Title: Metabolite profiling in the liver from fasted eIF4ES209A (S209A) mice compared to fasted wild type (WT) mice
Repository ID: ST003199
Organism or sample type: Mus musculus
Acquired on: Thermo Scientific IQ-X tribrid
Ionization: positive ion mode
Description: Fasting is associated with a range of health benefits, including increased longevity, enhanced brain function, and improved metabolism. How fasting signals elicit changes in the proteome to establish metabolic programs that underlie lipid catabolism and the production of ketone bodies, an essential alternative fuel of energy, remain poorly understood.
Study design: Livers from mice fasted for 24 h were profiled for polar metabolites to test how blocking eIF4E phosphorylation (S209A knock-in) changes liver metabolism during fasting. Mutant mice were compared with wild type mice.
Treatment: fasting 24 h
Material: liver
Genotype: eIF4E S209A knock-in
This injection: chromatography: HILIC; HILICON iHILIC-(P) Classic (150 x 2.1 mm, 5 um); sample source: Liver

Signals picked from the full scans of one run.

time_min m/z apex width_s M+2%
5.50 127.050 1.6e6 8 -
5.50 177.087 4.5e5 16 -
5.53 205.097 5.9e6 9 1
5.53 188.071 3.6e6 9 -
5.53 173.092 4.7e5 9 7
5.53 261.145 4.2e5 8 -
5.55 138.059 6.2e5 8 -
5.55 138.061 6.0e5 8 -
5.58 138.055 4.0e7 9 -
5.63 112.051 1.3e6 9 -
5.63 244.093 7.7e5 9 -
5.63 166.086 4.9e5 11 -
5.66 360.202 1.8e6 17 -
5.68 104.071 2.9e7 6 -
5.68 218.114 4.4e6 9 2
5.68 314.160 1.3e6 9 2
5.68 240.096 7.0e5 9 -
5.68 188.128 5.8e5 9 -
5.71 203.103 4.5e5 12 -
5.74 245.161 4.1e5 9 -
5.76 212.095 2.8e7 19 4
5.76 304.176 5.0e6 9 2
5.76 148.097 9.4e5 9 -
5.76 130.159 6.5e5 6 -
5.76 152.057 6.3e5 8 -
5.79 137.046 1.2e6 9 -
5.79 268.104 8.9e5 11 2
5.79 204.087 8.6e5 11 -
5.79 129.102 5.2e5 5 -
5.81 332.171 3.2e6 8 2
5.81 204.134 1.1e6 12 -
5.81 194.085 8.2e5 53 -
5.81 244.129 7.2e5 11 -
5.84 133.061 6.0e6 8 -
5.84 166.072 5.1e6 9 1
5.84 115.050 4.6e6 6 -
5.84 72.081 3.4e6 5 -
5.84 90.055 1.4e6 8 -
5.84 130.086 5.7e5 12 -
5.86 72.081 6.5e6 5 -
5.89 72.081 7.4e6 5 -
5.89 119.090 1.5e6 9 -
5.92 250.129 7.8e6 9 1
5.92 232.118 5.6e6 9 1
5.92 272.111 9.4e5 8 -
5.92 90.091 8.4e5 16 -
5.92 84.081 4.3e5 5 -
5.94 130.086 1.3e7 9 -
5.94 147.048 2.0e6 8 4
5.94 164.074 1.9e6 8 -
5.94 358.187 4.5e5 9 -
5.94 294.182 4.4e5 9 -
5.99 276.127 2.3e6 8 5
5.99 143.082 2.1e6 8 -
5.99 153.041 1.8e6 8 -
5.99 210.089 1.3e6 8 -
5.99 285.083 1.3e6 8 -
5.99 160.097 1.1e6 5 -
5.99 176.128 8.2e5 9 -
6.02 290.160 1.2e6 9 -
6.02 240.109 8.0e5 9 -
6.02 224.113 5.7e5 8 -
6.02 198.124 4.8e5 11 -
6.05 334.186 2.6e7 9 2
6.07 160.097 5.8e6 9 -
6.07 70.065 3.0e6 5 -
6.07 278.142 7.5e5 9 4
6.12 116.071 9.1e7 9 -
6.12 70.065 6.2e6 8 -
6.12 117.074 5.4e6 9 -
6.12 288.203 6.0e5 16 -
6.15 302.160 9.5e5 9 -
6.15 116.075 6.3e5 11 -
6.15 327.159 5.9e5 14 -
6.15 131.082 5.1e5 9 -
6.15 116.074 5.0e5 11 -
6.20 348.202 6.9e5 9 -
6.23 170.093 6.7e6 20 1
6.23 288.144 4.4e6 6 -
6.23 284.099 3.5e6 8 1
6.23 152.057 2.0e6 8 -
6.23 282.120 1.0e6 8 -
6.23 267.137 8.9e5 8 -
6.23 113.107 5.7e5 9 -
6.23 241.117 4.1e5 8 -
6.25 146.081 7.9e6 9 -
6.25 232.118 1.3e6 9 -
6.25 102.091 8.0e5 6 -
6.25 214.108 5.7e5 8 -
6.28 143.082 3.9e5 17 -
6.30 209.096 1.2e6 8 5
6.30 120.102 5.0e5 9 -
6.33 290.160 1.2e8 8 2
6.33 182.081 1.4e7 8 -
6.33 104.071 2.8e6 20 -
6.33 165.055 2.1e6 8 -
6.33 136.076 1.0e6 8 -
6.33 72.539 5.5e5 8 -
6.33 72.541 4.7e5 6 -
6.36 786.165 3.6e6 9 9
6.36 378.213 1.2e6 8 -
6.36 332.146 1.0e6 8 -
6.36 190.144 1.0e6 8 -
6.38 198.089 5.0e6 8 -
6.38 122.081 3.9e6 9 -
6.38 189.124 2.9e6 8 -
6.38 350.102 1.1e6 9 -
6.41 304.176 8.8e5 8 -
6.41 132.102 5.0e5 12 -
6.43 161.092 6.2e5 9 -
6.43 247.129 5.1e5 9 -
6.46 332.171 2.7e6 8 -
6.46 247.058 7.9e5 8 -
6.49 162.105 1.9e6 14 -
6.49 162.125 9.7e5 8 -
6.49 103.039 9.3e5 6 -
6.49 162.130 5.9e5 6 -
6.51 162.112 4.7e8 9 1
6.51 323.218 2.4e6 6 -
6.51 163.110 1.6e6 9 -
6.54 162.123 1.5e6 11 -
6.54 162.100 5.3e5 12 -
6.54 162.127 4.7e5 9 -
6.54 166.053 4.4e5 11 -
6.61 279.119 1.8e6 7 -
6.61 224.113 5.1e5 14 -
6.64 160.133 1.9e8 8 -
6.64 334.186 2.8e7 7 2
6.64 146.118 2.1e7 8 -
6.64 274.111 4.2e6 8 5
6.64 167.049 3.7e6 7 -
6.64 259.093 1.9e6 8 -
6.64 234.077 9.2e5 31 -
6.64 161.130 8.3e5 6 -
6.64 282.119 7.3e5 7 -
6.64 101.060 5.3e5 9 -
6.64 292.096 5.0e5 8 -
6.64 250.051 4.8e5 29 -
6.66 276.144 3.1e7 8 1
6.66 212.095 1.9e7 47 4
6.66 104.071 1.6e7 12 -
6.66 170.093 6.2e6 23 -
6.66 144.102 3.9e6 8 -
6.66 124.087 1.2e6 71 -
6.66 171.149 1.1e6 54 -
6.66 582.201 7.0e5 8 -
6.66 180.087 6.1e5 25 -
6.66 194.085 5.6e5 23 -
6.66 369.214 5.3e5 9 -
6.66 102.128 5.1e5 18 -
6.66 380.167 4.6e5 6 -
6.66 485.199 4.6e5 8 -
6.66 226.180 4.2e5 24 -
6.69 129.066 1.9e7 8 -
6.69 371.114 1.4e6 8 -
6.69 288.203 5.7e5 9 -
6.69 88.112 4.2e5 23 -
6.74 118.086 3.6e7 8 -
6.74 175.108 3.4e6 9 -
6.74 262.129 1.2e6 8 -
6.74 252.108 7.6e5 8 -
6.74 291.155 5.8e5 8 -
6.74 378.151 4.4e5 9 -
6.76 100.076 3.5e6 8 -
6.76 87.044 2.1e6 8 -
6.76 274.188 1.2e6 11 -
6.79 350.102 1.4e6 9 4
6.79 372.084 5.3e5 11 -
6.81 349.118 1.5e7 11 3
6.81 310.113 4.1e5 9 -
6.84 248.113 5.7e6 6 3
6.84 332.171 3.2e6 8 2
6.84 322.107 1.0e6 9 3
6.84 246.181 6.8e5 8 -
6.84 364.197 5.3e5 8 -
6.87 117.066 3.7e6 9 -
6.87 274.111 7.9e5 9 -
6.89 90.055 4.2e6 8 -
6.94 104.071 1.6e7 9 -
6.94 90.055 3.7e6 9 -
6.94 596.217 1.6e6 8 9
6.94 144.982 1.3e6 42 44
6.94 320.171 1.2e6 8 -
6.94 234.134 1.2e6 8 -
6.97 134.081 3.9e5 14 -
6.99 385.130 7.6e6 10 4
6.99 176.128 9.8e5 9 -
7.02 188.103 2.9e6 10 -
7.02 74.060 7.7e5 10 -
7.04 102.055 1.3e6 9 -
7.04 269.117 4.5e5 9 -
7.07 126.022 8.4e7 13 6
7.07 251.037 2.5e7 10 8
7.07 120.065 7.2e6 10 -
7.07 501.066 5.1e6 10 17
7.07 626.081 4.0e6 10 23
7.07 108.011 2.2e6 12 4
7.07 376.052 1.9e6 10 13
7.07 258.110 1.9e6 9 2
7.07 751.095 1.4e6 9 32
